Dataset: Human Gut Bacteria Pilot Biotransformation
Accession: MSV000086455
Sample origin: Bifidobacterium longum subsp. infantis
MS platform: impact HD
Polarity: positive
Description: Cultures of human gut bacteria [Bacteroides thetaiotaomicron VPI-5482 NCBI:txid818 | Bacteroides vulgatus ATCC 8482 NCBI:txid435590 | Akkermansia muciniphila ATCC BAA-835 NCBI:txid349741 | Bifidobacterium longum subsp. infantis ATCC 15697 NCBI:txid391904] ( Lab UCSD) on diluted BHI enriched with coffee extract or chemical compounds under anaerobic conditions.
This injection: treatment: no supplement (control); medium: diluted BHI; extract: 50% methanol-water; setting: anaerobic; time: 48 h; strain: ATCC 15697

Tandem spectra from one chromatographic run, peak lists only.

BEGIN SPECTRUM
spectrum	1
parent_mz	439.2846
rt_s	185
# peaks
183.1198 / 100, 211.1171 / 55, 229.1320 / 28,
116.0282 / 15, 184.1223 / 10, 110.0287 / 9,
129.0618 / 9, 126.0145 / 9, 156.0431 / 8,
120.0399 / 8, 115.0452 / 6, 154.9483 / 6,
324.2163 / 6, 78.9684 / 6
END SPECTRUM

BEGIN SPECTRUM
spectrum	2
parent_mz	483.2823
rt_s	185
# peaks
215.1131 / 100, 70.0102 / 14, 211.1174 / 12,
216.1166 / 11, 308.1778 / 11, 230.0891 / 10,
183.1196 / 10, 391.2279 / 10, 129.0610 / 7,
367.2058 / 7, 98.0144 / 6, 110.0267 / 5,
392.2304 / 5, 183.0450 / 5
END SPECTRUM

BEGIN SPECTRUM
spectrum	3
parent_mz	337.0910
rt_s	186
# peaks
215.9591 / 100, 197.9458 / 94, 101.9043 / 56,
179.9334 / 50, 110.0275 / 29, 119.9185 / 24,
155.9464 / 15, 137.9329 / 14, 337.0930 / 11,
84.0306 / 10, 244.1422 / 8, 129.0627 / 8,
292.9683 / 7, 182.9214 / 7
END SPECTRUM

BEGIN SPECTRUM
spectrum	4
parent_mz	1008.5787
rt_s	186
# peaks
779.4698 / 100, 1008.5803 / 71, 680.4001 / 58,
780.4752 / 48, 567.3139 / 29, 681.4016 / 18,
468.2405 / 17, 339.1871 / 13, 581.3268 / 12,
781.4763 / 11, 438.2600 / 10, 568.3167 / 10,
751.4815 / 9, 325.1735 / 9
END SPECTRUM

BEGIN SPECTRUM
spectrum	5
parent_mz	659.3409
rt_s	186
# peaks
344.1685 / 100, 169.0645 / 36, 659.3353 / 29,
227.0801 / 29, 345.1719 / 25, 141.0654 / 24,
199.0779 / 22, 229.0980 / 15, 120.0394 / 13,
316.1485 / 13, 245.1032 / 10, 491.2430 / 9,
326.1601 / 9, 247.1053 / 6
END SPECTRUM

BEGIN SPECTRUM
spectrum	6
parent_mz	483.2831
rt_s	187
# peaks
215.1140 / 100, 211.1177 / 24, 183.1192 / 16,
70.0105 / 12, 216.1159 / 11, 308.1764 / 10,
167.0843 / 9, 440.2564 / 7, 391.2334 / 7,
329.1894 / 7, 409.2317 / 7, 425.2694 / 6,
86.0484 / 6, 140.0313 / 6
END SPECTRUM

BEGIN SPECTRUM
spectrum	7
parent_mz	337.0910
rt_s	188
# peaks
215.9592 / 100, 197.9462 / 94, 101.9041 / 38,
179.9338 / 35, 110.0282 / 25, 119.9189 / 20,
137.9312 / 14, 155.9462 / 11, 70.0116 / 10,
257.9572 / 10, 244.1428 / 9, 116.9444 / 8,
147.0772 / 7, 292.9702 / 6
END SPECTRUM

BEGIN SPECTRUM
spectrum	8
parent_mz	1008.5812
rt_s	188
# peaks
779.4698 / 100, 1008.5823 / 75, 680.3992 / 60,
780.4749 / 45, 567.3119 / 25, 681.4028 / 23,
468.2406 / 16, 581.3307 / 16, 751.4727 / 12,
438.2607 / 11, 781.4777 / 11, 325.1730 / 11,
568.3152 / 10, 652.4066 / 8
END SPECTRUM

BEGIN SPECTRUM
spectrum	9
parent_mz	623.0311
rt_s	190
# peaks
623.0319 / 100, 540.0029 / 78, 477.9824 / 31,
558.0137 / 29, 475.9866 / 17, 393.9592 / 16,
415.9637 / 15, 455.9786 / 13, 413.9669 / 11,
541.0058 / 9, 351.9466 / 8, 331.9400 / 8,
229.1301 / 4, 457.9762 / 4
END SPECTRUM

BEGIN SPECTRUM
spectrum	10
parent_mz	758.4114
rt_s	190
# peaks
344.1686 / 100, 588.3017 / 39, 227.0786 / 23,
345.1714 / 19, 245.1059 / 18, 217.1079 / 14,
268.1461 / 14, 589.3019 / 13, 199.0801 / 9,
758.4174 / 8, 491.2481 / 7, 229.0941 / 6,
247.1075 / 5, 326.1598 / 5
END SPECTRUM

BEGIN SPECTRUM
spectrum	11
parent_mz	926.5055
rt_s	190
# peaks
926.5045 / 100, 682.3943 / 73, 683.3970 / 32,
827.4374 / 25, 554.3304 / 24, 197.1001 / 21,
583.3203 / 18, 923.0146 / 13, 730.3815 / 12,
828.4395 / 12, 169.1012 / 12, 486.2675 / 11,
441.2443 / 10, 555.3396 / 9
END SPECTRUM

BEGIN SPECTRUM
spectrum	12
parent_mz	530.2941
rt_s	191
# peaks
229.1309 / 100, 155.0467 / 48, 127.0466 / 30,
230.1343 / 13, 70.0115 / 10, 284.1205 / 8,
120.0396 / 6, 274.1367 / 4, 302.1337 / 4,
217.1078 / 4, 376.2110 / 3, 530.2936 / 3,
156.0505 / 3, 183.1193 / 3
END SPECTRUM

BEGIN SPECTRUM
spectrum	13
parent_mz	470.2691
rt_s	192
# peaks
229.1308 / 100, 70.0116 / 16, 155.0464 / 14,
342.1907 / 13, 230.1341 / 12, 410.2399 / 11,
217.1097 / 9, 390.7252 / 8, 467.2649 / 7,
313.6818 / 7, 127.0466 / 7, 404.7159 / 7,
215.9577 / 6, 342.6964 / 6
END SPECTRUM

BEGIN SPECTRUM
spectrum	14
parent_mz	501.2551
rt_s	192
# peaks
230.0892 / 100, 155.0460 / 29, 337.2108 / 26,
70.0113 / 18, 183.1194 / 17, 231.0919 / 13,
213.0641 / 12, 233.1047 / 12, 261.1034 / 11,
252.1126 / 10, 120.0389 / 9, 408.1833 / 9,
136.0368 / 8, 133.0221 / 8
END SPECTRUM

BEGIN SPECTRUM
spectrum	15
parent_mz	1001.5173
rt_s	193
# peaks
1001.5195 / 100, 594.3233 / 40, 365.2053 / 17,
772.4042 / 15, 595.3258 / 12, 337.2101 / 11,
230.0904 / 7, 773.4095 / 7, 741.3925 / 6,
233.1029 / 6, 984.4931 / 5, 261.1038 / 4,
744.4130 / 4, 562.2657 / 4
END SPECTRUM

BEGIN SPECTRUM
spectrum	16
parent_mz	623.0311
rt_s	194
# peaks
623.0322 / 100, 540.0020 / 71, 477.9840 / 30,
558.0142 / 22, 455.9805 / 17, 475.9879 / 15,
393.9595 / 12, 415.9649 / 10, 541.0061 / 9,
413.9673 / 8, 331.9379 / 7, 351.9470 / 7,
289.9244 / 4, 457.9780 / 3
END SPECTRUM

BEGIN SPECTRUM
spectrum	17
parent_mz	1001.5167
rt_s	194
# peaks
1001.5198 / 100, 594.3218 / 33, 365.2048 / 18,
772.4049 / 16, 230.0905 / 11, 595.3328 / 11,
337.2085 / 10, 773.4189 / 8, 741.3994 / 6,
744.4147 / 5, 261.1028 / 5, 440.2401 / 5,
742.3978 / 4, 233.1003 / 4
END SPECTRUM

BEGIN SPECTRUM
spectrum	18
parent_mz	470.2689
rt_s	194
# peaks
229.1301 / 100, 70.0113 / 32, 217.0558 / 21,
342.1859 / 20, 171.0461 / 18, 342.6913 / 11,
189.0567 / 8, 410.2428 / 8, 409.2104 / 8,
217.1052 / 7, 254.1367 / 7, 110.0273 / 7,
129.0625 / 7, 172.9597 / 7
END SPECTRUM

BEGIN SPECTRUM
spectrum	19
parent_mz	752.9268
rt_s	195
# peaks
215.1131 / 100, 653.3610 / 35, 638.3524 / 31,
453.2343 / 30, 340.1487 / 26, 216.1171 / 20,
316.1706 / 16, 635.3515 / 15, 636.3373 / 11,
654.3651 / 11, 226.0945 / 10, 454.2412 / 10,
86.0475 / 10, 344.1681 / 9
END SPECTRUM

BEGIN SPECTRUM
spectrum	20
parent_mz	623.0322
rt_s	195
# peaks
623.0322 / 100, 540.0026 / 80, 477.9835 / 31,
558.0147 / 25, 475.9882 / 17, 393.9611 / 15,
455.9813 / 13, 413.9671 / 12, 541.0063 / 10,
415.9651 / 8, 331.9385 / 8, 351.9460 / 5,
353.9431 / 4, 291.9217 / 4
END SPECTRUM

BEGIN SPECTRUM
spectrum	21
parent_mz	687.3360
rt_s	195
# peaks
229.1304 / 100, 440.2430 / 22, 534.2174 / 18,
212.0769 / 16, 217.0569 / 14, 230.1326 / 12,
288.0998 / 11, 441.2482 / 7, 309.1299 / 6,
647.3049 / 6, 183.1183 / 5, 535.2247 / 4,
343.1797 / 4, 535.2673 / 4
END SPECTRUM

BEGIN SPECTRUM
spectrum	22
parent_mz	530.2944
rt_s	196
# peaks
229.1304 / 100, 155.0466 / 47, 127.0465 / 41,
230.1334 / 11, 70.0109 / 8, 120.0389 / 8,
284.1220 / 7, 302.1318 / 7, 530.2975 / 4,
376.2117 / 4, 183.1182 / 4, 156.0472 / 3,
285.1207 / 2, 128.0497 / 2
END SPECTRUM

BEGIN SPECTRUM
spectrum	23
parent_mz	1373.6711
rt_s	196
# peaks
934.4224 / 100, 440.2413 / 96, 1373.6700 / 66,
935.4273 / 50, 212.0769 / 29, 229.1302 / 29,
821.3370 / 29, 916.4100 / 22, 441.2436 / 21,
534.2180 / 21, 936.4257 / 20, 917.4125 / 18,
1086.5634 / 16, 1145.5171 / 16
END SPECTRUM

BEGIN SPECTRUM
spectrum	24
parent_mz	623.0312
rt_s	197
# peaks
623.0319 / 100, 540.0024 / 78, 477.9834 / 34,
558.0129 / 30, 475.9864 / 18, 455.9806 / 16,
393.9605 / 15, 413.9685 / 11, 415.9640 / 10,
541.0055 / 10, 331.9412 / 8, 351.9452 / 7,
289.9236 / 5, 457.9748 / 5
END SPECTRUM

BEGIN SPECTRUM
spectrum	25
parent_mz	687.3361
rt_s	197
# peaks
229.1310 / 100, 440.2431 / 25, 217.0562 / 19,
428.2073 / 13, 230.1328 / 12, 167.0495 / 9,
70.0116 / 9, 213.0945 / 8, 212.0781 / 8,
309.1275 / 8, 534.2144 / 7, 685.3683 / 7,
189.0611 / 7, 605.2563 / 6
END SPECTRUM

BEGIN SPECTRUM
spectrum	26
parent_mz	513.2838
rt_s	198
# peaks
245.0920 / 100, 455.2623 / 39, 171.1179 / 35,
427.2620 / 28, 342.1685 / 27, 472.2864 / 17,
116.0298 / 16, 344.1632 / 15, 129.0619 / 14,
246.0985 / 13, 154.9497 / 11, 392.9412 / 11,
169.0989 / 10, 83.9942 / 10
END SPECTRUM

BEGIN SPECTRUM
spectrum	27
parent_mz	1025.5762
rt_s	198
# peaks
1025.5729 / 100, 827.4374 / 89, 828.4379 / 51,
583.3195 / 49, 682.3935 / 44, 781.4619 / 29,
455.2580 / 21, 683.3923 / 15, 782.4590 / 15,
829.4409 / 15, 584.3260 / 12, 654.4034 / 9,
344.1729 / 9, 926.5046 / 8
END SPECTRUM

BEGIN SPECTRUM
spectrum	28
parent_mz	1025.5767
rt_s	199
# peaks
1025.5748 / 100, 682.3954 / 66, 583.3211 / 30,
827.4362 / 28, 683.3966 / 26, 455.2563 / 17,
926.5090 / 16, 828.4384 / 16, 554.3321 / 12,
344.1690 / 12, 342.1699 / 11, 472.2325 / 10,
781.4630 / 10, 197.0988 / 10
END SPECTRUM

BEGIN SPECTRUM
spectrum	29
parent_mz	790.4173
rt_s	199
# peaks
383.2174 / 100, 790.4178 / 70, 229.1304 / 46,
286.1578 / 20, 384.2190 / 17, 261.1024 / 14,
408.1826 / 12, 233.1036 / 12, 530.2999 / 12,
245.1069 / 7, 252.1118 / 7, 627.3492 / 7,
120.0418 / 6, 136.0371 / 6
END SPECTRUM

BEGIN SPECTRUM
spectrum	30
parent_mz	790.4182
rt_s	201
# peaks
383.2187 / 100, 790.4195 / 84, 229.1309 / 56,
286.1591 / 34, 384.2207 / 24, 261.1048 / 21,
233.1039 / 20, 530.2938 / 18, 408.1821 / 16,
155.0460 / 15, 120.0405 / 10, 230.1339 / 9,
217.1075 / 8, 287.1614 / 7
END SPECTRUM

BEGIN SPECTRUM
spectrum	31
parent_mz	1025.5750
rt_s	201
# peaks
1025.5747 / 100, 682.3939 / 75, 683.3965 / 35,
827.4358 / 24, 926.5184 / 21, 344.1667 / 20,
583.3217 / 18, 455.2615 / 17, 472.2362 / 17,
197.0995 / 17, 169.1027 / 14, 927.5197 / 11,
555.3355 / 10, 654.3945 / 10
END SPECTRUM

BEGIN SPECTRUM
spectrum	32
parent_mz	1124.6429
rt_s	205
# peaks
926.5026 / 100, 1124.6418 / 65, 781.4642 / 58,
927.5096 / 53, 583.3221 / 42, 782.4783 / 20,
584.3262 / 18, 928.5162 / 18, 342.1664 / 12,
344.1684 / 12, 472.2369 / 11, 455.2604 / 10,
783.4638 / 9, 585.3243 / 8
END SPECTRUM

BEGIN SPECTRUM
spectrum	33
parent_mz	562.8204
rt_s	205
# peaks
344.1690 / 100, 455.2604 / 74, 227.0792 / 60,
199.0790 / 53, 171.1188 / 46, 199.1150 / 34,
245.1045 / 33, 555.3253 / 31, 342.1688 / 29,
229.0956 / 29, 427.2557 / 28, 217.1054 / 23,
472.3025 / 22, 154.9507 / 20
END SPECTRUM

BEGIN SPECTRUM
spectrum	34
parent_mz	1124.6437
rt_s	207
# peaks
926.5029 / 100, 927.5084 / 66, 1124.6517 / 53,
781.4707 / 39, 782.4652 / 32, 583.3243 / 30,
928.5162 / 25, 584.3295 / 18, 653.4022 / 10,
472.2340 / 10, 344.1716 / 10, 342.1711 / 8,
455.2541 / 7, 683.4006 / 6
END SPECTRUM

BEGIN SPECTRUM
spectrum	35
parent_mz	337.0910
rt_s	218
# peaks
215.9586 / 100, 197.9465 / 75, 179.9340 / 50,
101.9044 / 36, 119.9199 / 20, 137.9333 / 17,
110.0280 / 16, 337.0940 / 15, 84.0305 / 13,
292.9674 / 11, 244.1440 / 9, 129.0636 / 7,
217.9574 / 7, 70.0110 / 6
END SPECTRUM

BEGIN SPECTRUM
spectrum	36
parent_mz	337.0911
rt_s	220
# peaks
215.9600 / 100, 197.9461 / 97, 101.9046 / 48,
179.9327 / 38, 110.0279 / 32, 119.9189 / 19,
292.9688 / 16, 337.0893 / 14, 137.9342 / 12,
257.9584 / 10, 155.9476 / 9, 147.0747 / 9,
275.9682 / 8, 274.9563 / 8
END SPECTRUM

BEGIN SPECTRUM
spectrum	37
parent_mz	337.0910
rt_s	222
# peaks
215.9599 / 100, 197.9457 / 65, 179.9324 / 32,
101.9045 / 31, 337.0903 / 21, 119.9199 / 18,
110.0272 / 16, 137.9319 / 16, 98.9292 / 10,
274.9568 / 8, 292.9692 / 7, 244.1427 / 7,
155.9463 / 7, 84.0313 / 7
END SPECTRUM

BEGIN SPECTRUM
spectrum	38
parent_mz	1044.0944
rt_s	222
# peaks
245.0913 / 100, 583.3237 / 28, 827.4286 / 27,
828.4406 / 21, 584.3310 / 18, 246.0933 / 14,
373.1634 / 11, 1032.6119 / 8, 455.2624 / 8,
355.1468 / 8, 325.1771 / 5, 374.1626 / 5,
537.2910 / 5, 585.3178 / 5
END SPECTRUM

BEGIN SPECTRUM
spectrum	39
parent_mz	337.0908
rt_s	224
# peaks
215.9593 / 100, 197.9463 / 93, 179.9336 / 54,
101.9039 / 52, 110.0269 / 19, 119.9194 / 14,
137.9341 / 14, 155.9467 / 14, 337.0919 / 13,
292.9689 / 13, 98.9294 / 11, 116.9444 / 9,
217.9568 / 8, 130.0491 / 6
END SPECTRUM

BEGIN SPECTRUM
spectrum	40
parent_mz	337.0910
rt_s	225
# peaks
197.9457 / 100, 215.9593 / 99, 101.9042 / 56,
179.9329 / 34, 110.0273 / 25, 137.9337 / 20,
337.0912 / 16, 98.9289 / 12, 119.9175 / 11,
155.9458 / 9, 120.0396 / 7, 116.9450 / 7,
200.9337 / 7, 275.9679 / 7
END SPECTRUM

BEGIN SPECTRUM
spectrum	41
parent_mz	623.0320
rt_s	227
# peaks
623.0314 / 100, 540.0031 / 80, 477.9834 / 30,
558.0143 / 30, 475.9877 / 15, 393.9608 / 14,
455.9815 / 14, 541.0075 / 11, 415.9635 / 10,
413.9684 / 10, 331.9395 / 10, 351.9476 / 6,
289.9226 / 5, 457.9790 / 4
END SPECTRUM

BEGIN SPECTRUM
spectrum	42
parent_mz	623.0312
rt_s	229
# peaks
623.0305 / 100, 540.0024 / 78, 558.0141 / 33,
477.9840 / 29, 475.9873 / 20, 455.9796 / 17,
393.9595 / 16, 413.9658 / 11, 331.9389 / 11,
415.9639 / 11, 541.0057 / 9, 351.9458 / 6,
457.9761 / 6, 289.9242 / 4
END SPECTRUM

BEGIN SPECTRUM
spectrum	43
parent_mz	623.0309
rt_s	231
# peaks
623.0319 / 100, 540.0020 / 71, 477.9839 / 29,
558.0146 / 26, 475.9868 / 19, 393.9612 / 16,
455.9811 / 15, 415.9635 / 11, 413.9680 / 11,
541.0053 / 10, 331.9392 / 9, 351.9467 / 6,
353.9419 / 5, 289.9261 / 5
END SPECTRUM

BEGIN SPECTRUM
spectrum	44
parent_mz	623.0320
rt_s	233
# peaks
623.0316 / 100, 540.0032 / 75, 477.9842 / 27,
558.0146 / 24, 475.9877 / 15, 393.9604 / 14,
455.9807 / 13, 415.9640 / 12, 541.0056 / 9,
331.9398 / 8, 413.9669 / 7, 457.9746 / 5,
289.9257 / 5, 351.9479 / 5
END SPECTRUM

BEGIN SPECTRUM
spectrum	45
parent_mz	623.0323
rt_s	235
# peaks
623.0331 / 100, 540.0027 / 85, 477.9843 / 36,
558.0136 / 31, 475.9880 / 20, 393.9606 / 17,
455.9812 / 16, 415.9639 / 14, 413.9678 / 14,
541.0072 / 11, 331.9399 / 11, 351.9480 / 7,
289.9252 / 6, 478.9864 / 4
END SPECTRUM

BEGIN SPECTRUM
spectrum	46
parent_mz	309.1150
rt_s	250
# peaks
309.1143 / 100, 170.9226 / 44, 152.9104 / 31,
188.9371 / 29, 190.9311 / 20, 172.9223 / 13,
74.8777 / 8, 152.9585 / 6, 250.9431 / 5,
194.9697 / 5, 189.0106 / 4, 95.0002 / 4
END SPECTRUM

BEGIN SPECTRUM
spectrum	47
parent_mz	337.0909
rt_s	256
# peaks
197.9468 / 100, 215.9597 / 99, 101.9051 / 51,
179.9309 / 44, 337.0906 / 41, 257.9568 / 15,
110.0282 / 13, 137.9331 / 12, 155.9471 / 11,
129.0617 / 11, 217.9579 / 11, 116.9436 / 11,
274.9608 / 10, 292.9706 / 9
END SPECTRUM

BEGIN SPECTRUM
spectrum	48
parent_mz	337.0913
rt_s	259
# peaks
215.9600 / 100, 101.9044 / 61, 197.9468 / 57,
337.0887 / 50, 98.9291 / 23, 179.9332 / 23,
292.9662 / 20, 110.0289 / 18, 155.9485 / 17,
137.9334 / 14, 119.9195 / 12, 275.9653 / 12,
116.9435 / 11, 274.9576 / 9
END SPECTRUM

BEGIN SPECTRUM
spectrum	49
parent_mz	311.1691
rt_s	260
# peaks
209.0904 / 100, 153.0191 / 16, 237.0884 / 14,
170.9233 / 13, 210.0944 / 11, 111.0001 / 9,
188.9362 / 9, 191.0792 / 8, 152.9100 / 7,
125.0185 / 7, 190.9389 / 7, 181.0906 / 6,
172.9189 / 5, 163.0776 / 4
END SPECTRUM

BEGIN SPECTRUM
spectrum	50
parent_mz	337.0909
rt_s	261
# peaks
215.9598 / 100, 197.9474 / 76, 337.0899 / 45,
101.9041 / 40, 179.9324 / 24, 119.9190 / 24,
110.0265 / 23, 292.9679 / 20, 137.9344 / 12,
155.9497 / 9, 98.9280 / 8, 234.9329 / 7,
104.9485 / 7, 182.9186 / 6
END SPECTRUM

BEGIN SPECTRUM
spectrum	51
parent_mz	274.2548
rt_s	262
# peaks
274.2554 / 100, 256.2416 / 19, 106.0440 / 11,
88.0266 / 9, 98.9284 / 6, 194.9729 / 5,
230.2260 / 5, 257.2466 / 5, 212.2117 / 4,
116.9444 / 4, 170.9294 / 3, 148.9756 / 3,
172.9187 / 3, 70.0093 / 3
END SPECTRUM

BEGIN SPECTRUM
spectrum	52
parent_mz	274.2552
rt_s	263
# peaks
274.2551 / 100, 256.2430 / 24, 106.0429 / 15,
134.9584 / 10, 98.9303 / 10, 194.9727 / 8,
102.0465 / 7, 230.2282 / 5, 173.9589 / 4,
257.2383 / 4, 189.0119 / 4, 105.0264 / 4,
150.9162 / 4, 176.9659 / 4
END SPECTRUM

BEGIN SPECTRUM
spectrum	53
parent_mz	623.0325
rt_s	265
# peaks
623.0331 / 100, 540.0034 / 70, 558.0147 / 28,
477.9839 / 26, 475.9881 / 16, 455.9805 / 16,
393.9607 / 14, 331.9396 / 11, 413.9663 / 11,
541.0057 / 9, 415.9644 / 8, 457.9776 / 7,
289.9266 / 6, 353.9417 / 4
END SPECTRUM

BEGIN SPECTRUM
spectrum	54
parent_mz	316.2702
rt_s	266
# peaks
149.0239 / 100, 104.9887 / 36, 98.9272 / 25,
194.9711 / 25, 109.0577 / 21, 134.9587 / 16,
95.0393 / 13, 133.0626 / 12, 116.9421 / 10,
123.0763 / 8, 212.9810 / 8, 93.0223 / 7,
83.0349 / 7, 66.9993 / 7
END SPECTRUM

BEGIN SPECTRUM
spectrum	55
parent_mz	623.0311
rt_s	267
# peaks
623.0328 / 100, 540.0034 / 94, 477.9843 / 35,
558.0146 / 30, 475.9865 / 20, 393.9598 / 19,
455.9788 / 17, 415.9647 / 13, 413.9678 / 12,
331.9385 / 8, 541.0079 / 8, 351.9465 / 7,
289.9246 / 6, 457.9772 / 6
END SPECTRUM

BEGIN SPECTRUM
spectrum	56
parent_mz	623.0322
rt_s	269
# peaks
623.0313 / 100, 540.0032 / 82, 477.9832 / 32,
558.0148 / 30, 393.9600 / 18, 475.9879 / 17,
455.9788 / 15, 415.9635 / 13, 541.0038 / 12,
413.9672 / 10, 331.9387 / 8, 351.9466 / 7,
289.9237 / 6, 395.9567 / 4
END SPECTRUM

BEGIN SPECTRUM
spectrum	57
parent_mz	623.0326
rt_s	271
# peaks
623.0317 / 100, 540.0027 / 83, 558.0128 / 31,
477.9856 / 29, 475.9883 / 22, 393.9590 / 15,
455.9815 / 15, 413.9680 / 11, 415.9620 / 10,
541.0049 / 9, 331.9383 / 8, 351.9492 / 8,
289.9267 / 4, 457.9796 / 4
END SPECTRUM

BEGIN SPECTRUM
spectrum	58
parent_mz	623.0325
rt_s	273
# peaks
623.0314 / 100, 540.0019 / 72, 477.9846 / 35,
558.0141 / 29, 475.9895 / 16, 455.9811 / 15,
393.9601 / 15, 413.9683 / 15, 415.9647 / 10,
331.9397 / 9, 541.0032 / 8, 351.9460 / 5,
289.9261 / 5, 559.0143 / 4
END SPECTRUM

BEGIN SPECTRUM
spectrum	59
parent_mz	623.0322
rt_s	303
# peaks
623.0319 / 100, 540.0030 / 71, 477.9826 / 28,
558.0140 / 25, 475.9871 / 15, 393.9594 / 12,
415.9632 / 11, 455.9827 / 10, 413.9694 / 9,
331.9399 / 9, 541.0056 / 8, 289.9241 / 6,
351.9492 / 4, 353.9402 / 4
END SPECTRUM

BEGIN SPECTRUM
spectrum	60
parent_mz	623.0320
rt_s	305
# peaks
623.0328 / 100, 540.0021 / 80, 477.9840 / 32,
558.0129 / 29, 475.9878 / 22, 393.9599 / 17,
455.9810 / 17, 415.9624 / 14, 541.0080 / 11,
331.9401 / 8, 351.9457 / 7, 413.9673 / 6,
353.9444 / 5, 478.9848 / 5
END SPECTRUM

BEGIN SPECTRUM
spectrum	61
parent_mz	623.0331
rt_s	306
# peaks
623.0311 / 100, 540.0026 / 77, 477.9822 / 32,
558.0133 / 27, 393.9602 / 18, 475.9872 / 15,
455.9803 / 13, 415.9636 / 10, 413.9665 / 10,
331.9424 / 9, 351.9451 / 9, 541.0060 / 8,
289.9282 / 4, 457.9730 / 4
END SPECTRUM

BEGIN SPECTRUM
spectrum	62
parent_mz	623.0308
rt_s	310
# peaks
623.0318 / 100, 540.0029 / 88, 477.9832 / 30,
558.0131 / 23, 475.9879 / 18, 455.9802 / 15,
393.9634 / 14, 415.9630 / 11, 413.9670 / 11,
331.9407 / 9, 541.0081 / 8, 351.9461 / 6,
478.9858 / 5, 559.0228 / 5
END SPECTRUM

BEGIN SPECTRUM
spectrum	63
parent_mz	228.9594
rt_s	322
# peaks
102.0460 / 100, 146.9675 / 73, 184.1776 / 73,
148.0573 / 66, 88.0265 / 62
END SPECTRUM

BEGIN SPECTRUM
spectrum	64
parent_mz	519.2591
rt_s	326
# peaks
519.2585 / 100, 104.9479 / 8, 186.9654 / 6,
179.0395 / 3
END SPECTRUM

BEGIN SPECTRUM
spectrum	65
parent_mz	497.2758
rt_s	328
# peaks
497.2762 / 100, 441.2099 / 45, 442.2154 / 13,
104.9460 / 8, 254.9593 / 5, 385.1429 / 4
END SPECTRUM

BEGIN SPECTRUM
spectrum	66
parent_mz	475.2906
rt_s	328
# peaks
307.0931 / 100, 363.1601 / 100, 251.0249 / 92,
308.0974 / 15, 473.3436 / 12, 252.0299 / 10,
364.1635 / 10, 269.0371 / 9, 253.0255 / 7,
365.1747 / 6, 104.9483 / 6, 420.2274 / 5,
186.9659 / 4, 419.2279 / 4
END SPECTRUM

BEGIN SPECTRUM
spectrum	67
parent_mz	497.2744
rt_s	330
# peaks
497.2759 / 100, 441.2071 / 30, 442.2116 / 12,
104.9468 / 10, 128.9137 / 7, 233.0682 / 4,
186.9664 / 4
END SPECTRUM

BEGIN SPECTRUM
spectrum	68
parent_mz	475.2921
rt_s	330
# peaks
307.0945 / 100, 363.1604 / 93, 251.0250 / 76,
364.1633 / 23, 308.0961 / 17, 252.0283 / 16,
419.2231 / 6, 473.3361 / 5, 365.1667 / 4,
355.2046 / 4, 228.9560 / 3, 186.9630 / 3,
269.0345 / 3
END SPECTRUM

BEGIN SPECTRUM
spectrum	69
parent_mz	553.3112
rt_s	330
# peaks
363.1608 / 100, 307.0933 / 51, 419.2281 / 34,
251.0243 / 23, 364.1635 / 21, 308.0926 / 10,
420.2278 / 10, 550.6287 / 6, 475.2905 / 6,
228.9615 / 6, 222.9401 / 5, 551.3485 / 4,
128.9150 / 4, 186.9697 / 3
END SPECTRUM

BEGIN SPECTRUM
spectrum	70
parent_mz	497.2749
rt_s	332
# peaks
497.2735 / 100, 441.2097 / 28, 442.2155 / 7,
104.9489 / 5, 364.1687 / 3
END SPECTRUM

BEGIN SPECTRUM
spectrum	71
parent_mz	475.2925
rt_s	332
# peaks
363.1593 / 100, 307.0937 / 83, 251.0246 / 80,
364.1635 / 23, 308.0975 / 16, 252.0289 / 10,
419.2237 / 6, 147.0814 / 5, 420.2314 / 3,
269.0441 / 3, 228.9571 / 3, 309.1004 / 3,
128.9123 / 2, 244.9341 / 2
END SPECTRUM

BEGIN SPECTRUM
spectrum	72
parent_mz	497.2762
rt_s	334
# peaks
497.2737 / 100, 441.2094 / 24, 442.2147 / 13,
104.9473 / 6, 128.9111 / 5, 186.9647 / 5,
385.1448 / 3, 443.2185 / 2, 80.8970 / 2,
253.0338 / 2
END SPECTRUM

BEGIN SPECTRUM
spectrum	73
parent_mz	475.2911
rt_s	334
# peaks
307.0929 / 100, 363.1606 / 97, 251.0251 / 87,
364.1628 / 22, 308.0958 / 22, 252.0303 / 10,
419.2231 / 8, 473.3364 / 4, 365.1675 / 3,
174.9833 / 2, 420.2290 / 2
END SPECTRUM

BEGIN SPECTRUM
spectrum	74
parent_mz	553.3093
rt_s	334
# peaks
363.1602 / 100, 307.0930 / 49, 419.2252 / 34,
251.0256 / 25, 364.1628 / 23, 308.0984 / 10,
420.2325 / 10, 475.2870 / 7, 550.6190 / 6,
228.9568 / 4, 104.9471 / 3, 325.1082 / 2,
309.1002 / 2
END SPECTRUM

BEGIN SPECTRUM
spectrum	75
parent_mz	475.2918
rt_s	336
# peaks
307.0927 / 100, 251.0249 / 89, 363.1602 / 88,
364.1627 / 24, 308.0968 / 22, 252.0294 / 11,
419.2263 / 8, 147.0804 / 4, 365.1669 / 3,
174.9843 / 3, 269.0351 / 2
END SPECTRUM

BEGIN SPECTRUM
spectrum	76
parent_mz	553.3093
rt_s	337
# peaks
363.1596 / 100, 307.0934 / 48, 419.2268 / 24,
364.1644 / 23, 251.0257 / 19, 420.2294 / 9,
308.0947 / 6, 475.2965 / 4, 550.6291 / 3,
252.0287 / 3
END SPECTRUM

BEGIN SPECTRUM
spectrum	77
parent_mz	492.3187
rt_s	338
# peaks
363.1599 / 100, 307.0937 / 58, 251.0238 / 49,
364.1671 / 26, 419.2271 / 23, 420.2246 / 11,
441.2101 / 9, 186.9666 / 7, 381.1691 / 7,
475.2916 / 7, 104.9495 / 7, 176.0342 / 7,
308.0987 / 6, 244.9287 / 6
END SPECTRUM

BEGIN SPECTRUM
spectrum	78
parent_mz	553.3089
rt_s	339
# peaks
363.1600 / 100, 307.0936 / 59, 419.2269 / 32,
364.1617 / 20, 251.0254 / 19, 308.0973 / 13,
420.2275 / 11, 550.6227 / 7, 475.2964 / 5,
551.6317 / 4, 228.9585 / 4, 78.9701 / 4,
202.9434 / 3, 237.0955 / 3
END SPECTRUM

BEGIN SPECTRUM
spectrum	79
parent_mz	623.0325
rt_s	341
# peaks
623.0314 / 100, 540.0040 / 69, 558.0126 / 24,
477.9842 / 21, 475.9879 / 16, 393.9615 / 13,
413.9655 / 9, 455.9802 / 9, 541.0020 / 8,
331.9402 / 7, 289.9259 / 6, 353.9452 / 6,
415.9654 / 5, 457.9763 / 5
END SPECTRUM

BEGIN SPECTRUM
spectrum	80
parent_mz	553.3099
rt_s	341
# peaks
363.1600 / 100, 307.0926 / 71, 419.2238 / 28,
364.1628 / 22, 251.0285 / 19, 228.9585 / 16,
550.6285 / 16, 420.2302 / 11, 551.6277 / 11,
475.2873 / 10, 128.9140 / 9, 551.3550 / 7,
308.0912 / 6, 104.9488 / 6
END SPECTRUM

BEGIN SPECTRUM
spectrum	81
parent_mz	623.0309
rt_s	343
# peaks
623.0308 / 100, 540.0034 / 78, 477.9853 / 33,
558.0160 / 26, 455.9774 / 16, 475.9872 / 14,
393.9595 / 13, 415.9620 / 12, 331.9387 / 10,
413.9650 / 10, 541.0048 / 10, 478.9878 / 7,
351.9507 / 5, 289.9240 / 5
END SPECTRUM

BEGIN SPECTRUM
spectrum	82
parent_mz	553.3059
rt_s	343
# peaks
363.1625 / 100, 419.2242 / 37, 307.0927 / 35,
364.1634 / 34, 550.6296 / 17, 551.6231 / 11,
140.1795 / 10, 420.2296 / 9, 251.0254 / 8,
475.2890 / 8, 228.9588 / 7, 222.9408 / 6,
337.0906 / 6, 162.0188 / 5
END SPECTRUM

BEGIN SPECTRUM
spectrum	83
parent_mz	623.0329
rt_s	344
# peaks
623.0322 / 100, 540.0031 / 67, 477.9845 / 30,
558.0160 / 22, 413.9695 / 12, 455.9774 / 12,
541.0062 / 11, 475.9862 / 10, 393.9603 / 10,
415.9684 / 7, 331.9374 / 7, 351.9457 / 6,
457.9757 / 5, 228.9602 / 4
END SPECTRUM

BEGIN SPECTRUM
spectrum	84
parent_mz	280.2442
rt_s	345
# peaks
98.9300 / 100, 233.1090 / 72, 97.0284 / 65,
153.0923 / 45
END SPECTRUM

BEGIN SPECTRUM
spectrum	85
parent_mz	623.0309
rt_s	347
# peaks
623.0336 / 100, 540.0018 / 86, 477.9824 / 46,
558.0142 / 30, 455.9810 / 23, 475.9872 / 21,
393.9592 / 19, 413.9677 / 13, 415.9641 / 13,
541.0055 / 10, 331.9419 / 8, 351.9456 / 8,
353.9420 / 7, 228.9582 / 6
END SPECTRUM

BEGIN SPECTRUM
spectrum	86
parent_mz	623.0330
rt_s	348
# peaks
623.0333 / 100, 540.0005 / 78, 558.0140 / 31,
477.9849 / 29, 455.9819 / 18, 393.9585 / 15,
475.9886 / 13, 415.9613 / 12, 541.0068 / 10,
331.9381 / 9, 413.9703 / 9, 228.9585 / 7,
269.9184 / 5, 457.9781 / 5
END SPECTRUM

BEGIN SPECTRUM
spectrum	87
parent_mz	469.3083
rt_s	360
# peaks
469.3086 / 100, 184.8574 / 18, 80.8971 / 6,
266.8794 / 3, 302.8403 / 3, 181.0511 / 3,
242.8218 / 3, 186.9651 / 3, 104.9471 / 3
END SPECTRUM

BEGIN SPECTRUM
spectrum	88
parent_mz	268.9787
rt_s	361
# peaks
104.9475 / 100, 186.9667 / 15, 128.9155 / 5,
186.1946 / 5, 122.9622 / 4
END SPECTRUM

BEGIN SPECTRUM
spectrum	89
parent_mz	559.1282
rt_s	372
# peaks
559.1288 / 100, 184.8587 / 29, 301.1935 / 26,
228.9613 / 13, 357.0528 / 10, 225.0349 / 9,
271.0973 / 8, 242.8263 / 7, 302.1984 / 7,
107.9217 / 6, 64.9202 / 6, 520.2443 / 6,
299.0433 / 6, 268.9771 / 5
END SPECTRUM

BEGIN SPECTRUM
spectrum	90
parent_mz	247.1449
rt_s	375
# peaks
124.0462 / 100, 148.0485 / 16, 184.8577 / 15,
125.0502 / 8, 104.9501 / 6, 107.0150 / 4
END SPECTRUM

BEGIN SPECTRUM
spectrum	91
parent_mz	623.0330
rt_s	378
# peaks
623.0324 / 100, 540.0038 / 88, 477.9827 / 37,
558.0143 / 32, 455.9825 / 23, 393.9602 / 16,
475.9867 / 16, 415.9626 / 12, 413.9671 / 11,
331.9392 / 9, 541.0027 / 8, 289.9244 / 8,
333.9331 / 7, 184.8584 / 6
END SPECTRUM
